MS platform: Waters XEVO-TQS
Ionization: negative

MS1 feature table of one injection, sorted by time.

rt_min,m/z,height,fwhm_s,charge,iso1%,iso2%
0.26,283.734,2.7e6,16,-,-,-
0.26,498.439,2.1e6,21,-,-,-
0.31,135.719,3.5e6,18,-,-,-
0.35,61.643,7.6e6,18,-,-,-
0.35,171.956,3.0e6,13,-,-,-
0.35,154.670,2.7e6,16,-,-,-
0.40,172.020,4.8e6,11,-,-,-
0.44,61.451,4.1e6,13,-,-,-
0.44,398.835,3.4e6,21,-,-,-
0.44,255.886,3.2e6,16,-,-,-
0.44,159.024,2.8e6,16,-,-,-
0.44,135.975,2.8e6,18,-,-,-
0.44,171.828,2.8e6,13,-,-,-
0.48,62.219,7.9e6,18,-,-,-
0.48,62.283,6.9e6,16,-,-,-
0.48,61.515,5.3e6,18,-,-,-
0.48,116.512,3.7e6,18,-,-,-
0.48,158.575,3.2e6,11,-,-,-
0.48,158.703,3.0e6,13,-,-,-
0.48,116.448,2.1e6,18,-,-,-
0.88,150.765,9.3e6,26,-,-,-
0.88,179.447,8.6e6,32,-,-,-
0.88,151.085,8.3e6,66,-,-,-
0.88,151.149,8.3e6,69,-,-,-
0.92,150.701,9.1e6,24,-,-,-
0.92,150.829,8.8e6,34,-,-,-
0.92,151.213,7.9e6,34,-,-,-
0.92,150.637,6.4e6,76,-,-,-
0.97,151.277,7.3e6,66,-,-,-
0.97,216.386,6.3e6,47,-,-,-
1.19,116.769,3.4e6,37,-,-,-
1.23,140.841,8.6e6,66,-,-,-
1.23,140.521,4.8e6,45,-,-,-
1.23,510.537,4.1e6,16,-,-,-
1.23,146.795,3.2e6,13,-,-,-
1.23,179.703,3.2e6,21,-,-,-
1.27,140.713,9.2e6,47,-,-,-
1.27,141.289,5.0e6,45,-,-,-
1.27,117.025,4.2e6,34,-,-,-
1.27,200.829,4.1e6,42,-,-,-
1.32,508.616,9.3e6,18,-,-,-
1.32,510.473,4.7e6,18,-,-,-
1.32,140.457,3.6e6,42,-,-,-
1.32,200.509,3.0e6,29,-,-,-
1.36,201.086,5.6e6,40,-,-,-
1.36,421.111,2.4e6,24,-,-,-
1.41,141.033,8.9e6,66,-,-,-
1.41,140.649,8.8e6,47,-,-,-
1.41,509.961,7.9e6,21,-,-,-
1.41,508.552,7.6e6,16,-,-,-
1.41,510.409,6.7e6,18,-,-,-
1.41,510.089,6.7e6,13,-,-,-
1.41,242.570,6.3e6,13,-,-,-
1.41,509.769,6.2e6,18,-,-,-
1.41,509.705,6.2e6,18,-,-,-
1.41,509.833,6.1e6,16,-,-,-
1.41,510.217,6.0e6,16,-,-,-
1.41,242.634,5.2e6,11,-,-,-
1.41,510.025,4.7e6,18,-,-,-
1.41,256.270,2.8e6,32,-,-,-
1.41,180.023,2.5e6,40,-,-,-
1.41,174.901,2.2e6,18,-,-,-
1.45,564.882,9.2e6,21,-,-,-
1.45,565.266,8.8e6,16,-,-,-
1.45,565.074,8.5e6,16,-,-,-
1.45,564.818,8.4e6,13,-,-,-
1.45,485.060,8.0e6,11,-,-,-
1.45,565.330,7.9e6,16,-,-,-
1.45,565.394,7.5e6,13,-,-,-
1.45,485.124,7.4e6,8,-,-,-
1.45,564.754,7.4e6,21,-,-,-
1.45,484.740,7.3e6,18,-,-,-
1.45,484.804,6.8e6,18,-,-,-
1.45,565.458,6.7e6,13,-,-,-
1.45,485.380,6.6e6,16,-,-,-
1.45,564.562,6.6e6,11,-,-,-
1.45,565.586,6.5e6,11,-,-,-
1.45,484.932,6.4e6,13,-,-,-
1.45,510.153,6.3e6,21,-,-,-
1.45,485.316,6.2e6,16,-,-,-
1.45,564.626,6.1e6,13,-,-,-
1.45,484.868,6.1e6,18,-,-,-
1.45,564.690,6.0e6,18,-,-,-
1.45,485.252,5.8e6,16,-,-,-
1.45,485.188,5.4e6,13,-,-,-
1.45,158.703,2.8e6,18,-,-,-
1.49,140.777,8.8e6,63,-,-,-
1.49,140.905,8.5e6,55,-,-,-
1.49,217.347,7.4e6,45,-,-,-
1.49,200.701,5.1e6,42,-,-,-
1.49,200.573,4.7e6,32,-,-,-
1.49,201.278,4.6e6,34,-,-,-
1.49,228.166,4.0e6,29,-,-,-
1.49,180.087,3.7e6,71,-,-,-
1.49,228.230,3.7e6,24,-,-,-
1.49,179.639,3.3e6,42,-,-,-
1.49,117.089,3.1e6,32,-,-,-
1.49,172.724,3.1e6,63,-,-,-
1.49,172.532,2.7e6,24,-,-,-
1.49,498.759,2.5e6,29,-,-,-
1.54,141.097,8.6e6,63,-,-,-
1.54,227.910,3.8e6,24,-,-,-
1.54,156.847,2.9e6,18,-,-,-
1.54,228.358,2.8e6,16,-,-,-
1.58,141.161,9.0e6,61,-,-,-
1.58,535.053,3.8e6,29,-,-,-
1.58,146.987,3.4e6,24,-,-,-
1.58,533.517,2.9e6,18,-,-,-
1.58,498.503,2.7e6,21,-,-,-
1.58,299.162,2.3e6,13,-,-,-
1.63,534.221,8.8e6,42,-,-,-
1.63,141.225,7.0e6,50,-,-,-
1.63,534.477,5.3e6,21,-,-,-
1.63,532.365,3.6e6,16,-,-,-
1.63,498.567,3.0e6,26,-,-,-
1.63,537.165,2.8e6,18,-,-,-
1.63,632.284,2.1e6,13,-,-,-
1.67,178.422,5.6e6,11,-,-,-
1.67,532.109,3.8e6,18,-,-,-
1.67,531.852,3.5e6,16,-,-,-
1.67,534.925,3.1e6,16,-,-,-
1.67,536.973,2.4e6,13,-,-,-
1.71,531.917,3.8e6,24,-,-,-
1.71,532.301,3.1e6,13,-,-,-
1.71,531.981,2.9e6,16,-,-,-
1.71,241.098,2.9e6,18,-,-,-
1.80,534.285,5.9e6,42,-,-,-
1.85,534.157,9.2e6,26,-,-,-
1.85,534.349,9.0e6,34,-,-,-
1.85,533.837,8.4e6,34,-,-,-
1.85,534.029,8.2e6,45,-,-,-
1.89,766.060,7.6e6,13,-,-,-
1.89,172.980,3.9e6,61,-,-,-
1.89,170.804,3.6e6,32,-,-,-
1.93,744.809,9.1e6,8,-,-,-
1.93,744.873,8.5e6,11,-,-,-
1.93,744.745,8.2e6,11,-,-,-
1.93,741.609,7.3e6,13,-,-,-
1.93,745.001,6.8e6,13,-,-,-
1.93,745.129,6.6e6,13,-,-,-
1.93,170.740,5.3e6,18,-,-,-
1.93,200.061,5.3e6,13,-,-,-
1.93,137.064,5.1e6,24,-,-,-
1.93,137.000,4.5e6,32,-,-,-
1.93,172.916,3.8e6,61,-,-,-
1.93,170.996,3.7e6,21,-,-,-
1.98,134.695,8.9e6,24,-,-,-
1.98,134.887,8.8e6,26,-,-,-
1.98,134.951,8.7e6,24,-,-,-
1.98,135.079,8.6e6,21,-,-,-
1.98,745.449,8.5e6,11,-,-,-
1.98,134.567,8.2e6,13,-,-,-
1.98,745.321,8.0e6,13,-,-,-
1.98,454.590,7.0e6,24,-,-,-
1.98,135.143,6.6e6,21,-,-,-
1.98,136.744,5.5e6,11,-,-,-
1.98,745.385,5.4e6,13,-,-,-
1.98,164.850,4.7e6,61,-,-,-
1.98,136.616,4.4e6,11,-,-,-
1.98,164.978,4.0e6,37,-,-,-
1.98,170.868,3.9e6,21,-,-,-
2.02,164.593,9.1e6,13,-,-,-
2.02,136.808,6.1e6,16,-,-,-
2.02,164.722,5.9e6,26,-,-,-
2.02,135.207,4.9e6,13,-,-,-
2.06,163.057,9.4e6,18,-,-,-
2.06,160.752,9.3e6,26,-,-,-
2.06,160.816,9.3e6,29,-,-,-
2.06,160.688,9.3e6,26,-,-,-
2.06,160.944,9.0e6,29,-,-,-
2.06,162.737,8.9e6,21,-,-,-
2.06,162.865,8.8e6,29,-,-,-
2.06,161.008,8.7e6,21,-,-,-
2.06,162.609,8.5e6,26,-,-,-
2.06,162.481,8.1e6,16,-,-,-
2.06,160.432,8.1e6,16,-,-,-
2.06,162.993,7.9e6,29,-,-,-
2.06,255.822,7.0e6,34,-,-,-
2.06,160.496,7.0e6,24,-,-,-
2.06,255.758,6.7e6,32,-,-,-
2.06,257.551,6.6e6,16,-,-,-
2.06,161.072,6.5e6,29,-,-,-
2.06,160.368,6.4e6,32,-,-,-
2.06,257.935,5.6e6,16,-,-,-
2.06,256.142,4.9e6,61,-,-,-
2.06,164.786,4.5e6,53,-,-,-
2.06,257.999,4.2e6,26,-,-,-
2.06,164.658,4.0e6,42,-,-,-
2.11,255.630,7.5e6,29,-,-,-
2.11,257.679,7.0e6,26,-,-,-
2.11,162.417,6.8e6,21,-,-,-
2.11,162.353,6.6e6,18,-,-,-
2.11,255.950,6.1e6,29,-,-,-
2.11,257.807,6.0e6,29,-,-,-
2.11,257.743,6.0e6,18,-,-,-
2.11,255.886,5.2e6,34,-,-,-
2.11,256.014,5.1e6,40,-,-,-
2.11,162.289,5.1e6,24,-,-,-
2.11,164.914,4.8e6,34,-,-,-
2.11,257.871,4.0e6,24,-,-,-
